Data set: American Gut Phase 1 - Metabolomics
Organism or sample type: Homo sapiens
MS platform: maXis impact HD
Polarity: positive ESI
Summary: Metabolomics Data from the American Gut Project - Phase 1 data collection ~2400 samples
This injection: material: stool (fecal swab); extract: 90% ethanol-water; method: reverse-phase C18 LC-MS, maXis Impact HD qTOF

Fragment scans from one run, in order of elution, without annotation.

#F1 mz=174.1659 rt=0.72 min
m/z 86.0970/8292|87.0991/2897|88.0766/1420|100.0677/1590|144.9745/2614|150.0138/2557|156.1363/10000|157.1396/1193|174.1686/5680

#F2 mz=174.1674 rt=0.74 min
m/z 85.9462/960|86.0975/10000|100.0752/991|103.1207/1549|123.0766/836|125.0022/1022|150.0220/1146|156.1384/7931|157.1308/991|174.1663/3220

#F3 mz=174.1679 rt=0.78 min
m/z 86.0962/10000|87.0989/1356|96.0735/734|103.1213/2147|133.9249/819|150.0152/1243|151.0270/904|156.1362/8617|167.9522/904|174.1676/4069

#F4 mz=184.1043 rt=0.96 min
m/z 97.9680/684|107.9401/660|113.9676/1868|115.9756/980|131.9747/1230|138.1024/1389|141.9584/1891|159.9683/10000|160.9690/729|184.1078/1846

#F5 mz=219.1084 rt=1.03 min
m/z 127.0343/3671|148.0571/7216|150.0937/3925|176.9326/3037|177.0176/3418|188.0950/5063|206.0641/4808|210.0916/4808|217.1054/5318|219.1086/10000

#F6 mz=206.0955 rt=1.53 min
m/z 115.0537/1176|117.0571/1116|118.0635/1772|123.1190/677|143.0744/717|146.0580/4541|149.0128/1036|188.0692/10000|189.0755/1056|206.0990/697

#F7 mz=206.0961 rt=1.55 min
m/z 118.0653/1272|130.0669/775|132.0878/526|144.0778/1148|146.0590/4412|147.0625/719|159.0932/941|170.0600/955|188.0699/10000|189.0666/1134

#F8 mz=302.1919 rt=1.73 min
m/z 102.0910/2292|123.1151/3503|133.1024/892|181.1320/1019|186.1194/1242|223.0891/1083|260.9679/892|263.9009/1879|293.0976/988|302.1936/10000

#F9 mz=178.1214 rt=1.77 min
m/z 119.0494/2131|136.0744/492|149.0061/375|154.9850/843|167.0217/750|178.1208/10000

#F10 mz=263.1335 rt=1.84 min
m/z 129.1030/541|147.1073/860|166.9048/688|171.0197/639|203.0076/688|220.1208/811|228.8908/565|243.0359/737|261.0885/614|261.1295/10000

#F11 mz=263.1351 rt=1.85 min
m/z 86.0977/849|92.0236/637|107.0556/955|131.0497/1088|175.0833/929|220.2565/823|241.1484/902|245.0863/690|261.1327/10000|263.1367/4165

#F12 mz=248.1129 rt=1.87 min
m/z 112.0833/1713|135.0748/1193|136.0753/1467|178.0819/1254|191.0946/1682|202.0681/2385|205.1355/1193|215.0763/1530|220.9282/1621|248.1114/10000

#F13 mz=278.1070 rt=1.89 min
m/z 174.1019/2949|177.9835/2632|184.9220/2527|185.9265/3264|230.8786/2949|236.9457/3686|249.0418/3686|260.0936/4002|268.9102/2738|276.1100/10000

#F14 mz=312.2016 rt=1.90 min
m/z 179.1289/2500|181.1407/928|197.1347/1357|198.1234/1214|242.1580/1666|250.0889/1047|277.0934/928|285.0043/881|310.1588/1523|312.2033/10000

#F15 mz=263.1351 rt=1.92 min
m/z 131.9726/455|132.0717/626|133.1002/441|201.0729/398|202.1001/427|231.1077/398|245.0916/441|261.0992/796|261.1290/10000|263.1326/3868

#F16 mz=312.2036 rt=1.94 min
m/z 110.0725/530|179.1264/1092|194.0288/577|197.1390/2013|198.1747/671|242.1599/1544|249.1125/515|269.2162/593|274.0925/577|312.2009/10000

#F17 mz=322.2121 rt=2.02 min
m/z 84.0826/1100|171.1382/798|187.0826/532|193.0508/550|201.1305/816|275.8954/603|303.1405/10000|304.1470/1258|320.2164/550|322.2083/3617

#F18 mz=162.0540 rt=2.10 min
m/z 86.0357/985|116.0500/1731|116.9664/746|134.0569/1791|148.0389/1373|162.0531/10000

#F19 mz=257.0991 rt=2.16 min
m/z 108.0454/449|132.0631/347|140.0672/1194|147.0470/398|154.9447/411|168.8442/514|230.0042/411|238.0527/514|246.0893/411|257.0981/10000

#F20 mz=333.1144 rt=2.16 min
m/z 79.0245/960|129.1036/580|161.0795/1040|162.1108/580|192.0216/560|231.0845/600|275.1041/860|290.1075/580|321.6523/700|333.1142/10000

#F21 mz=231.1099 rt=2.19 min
m/z 83.0671/997|126.0696/886|143.0753/1163|144.0816/1274|158.0945/6787|168.0751/1302|188.0693/1995|189.0676/776|214.0851/2023|231.1114/10000

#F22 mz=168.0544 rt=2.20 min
m/z 81.9360/541|85.9677/557|125.9860/1099|126.0407/688|135.9237/754|139.0507/1688|147.0381/721|148.0548/705|149.0056/557|168.0524/10000

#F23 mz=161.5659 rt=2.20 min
m/z 89.0581/1965|100.9923/4857|113.0364/3584|126.0446/7633|133.0993/1677|137.0612/1734|139.0533/8092|145.0181/4219|147.0188/1792|148.0558/10000

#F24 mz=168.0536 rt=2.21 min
m/z 117.0390/1262|121.0986/583|124.0877/505|126.0433/2156|135.0468/563|139.0508/524|141.9842/544|145.0010/621|155.0465/505|168.0538/10000

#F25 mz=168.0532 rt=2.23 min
m/z 84.9599/3206|117.0405/554|120.9799/410|136.0574/530|139.0515/1349|143.9962/674|148.0603/602|155.0475/602|162.0085/651|168.0545/10000

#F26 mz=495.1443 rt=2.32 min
m/z 223.1495/754|265.1001/949|280.2418/730|298.8769/779|332.7883/1168|355.1997/827|375.1972/1313|397.3970/779|451.1638/803|495.1461/10000

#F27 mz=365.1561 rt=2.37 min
m/z 305.1558/1093|306.1563/186|363.1613/10000|365.1563/3433

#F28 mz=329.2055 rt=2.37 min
m/z 89.0597/10000|90.0640/760|133.0851/9463|134.0889/903|177.1113/3210|178.1167/654|221.1376/628|239.1465/627|283.1725/869|327.2007/8838

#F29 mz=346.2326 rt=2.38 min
m/z 89.0597/4521|133.0855/4521|177.1115/1592|221.1393/443|239.1473/410|283.1759/431|327.2000/10000|328.2031/3000|329.2062/583|344.2274/528

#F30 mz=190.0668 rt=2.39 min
m/z 126.0444/1760|127.9533/490|139.0513/2903|145.0197/599|146.0331/508|147.9557/508|160.9880/871|161.0636/1996|168.0561/726|190.0659/10000
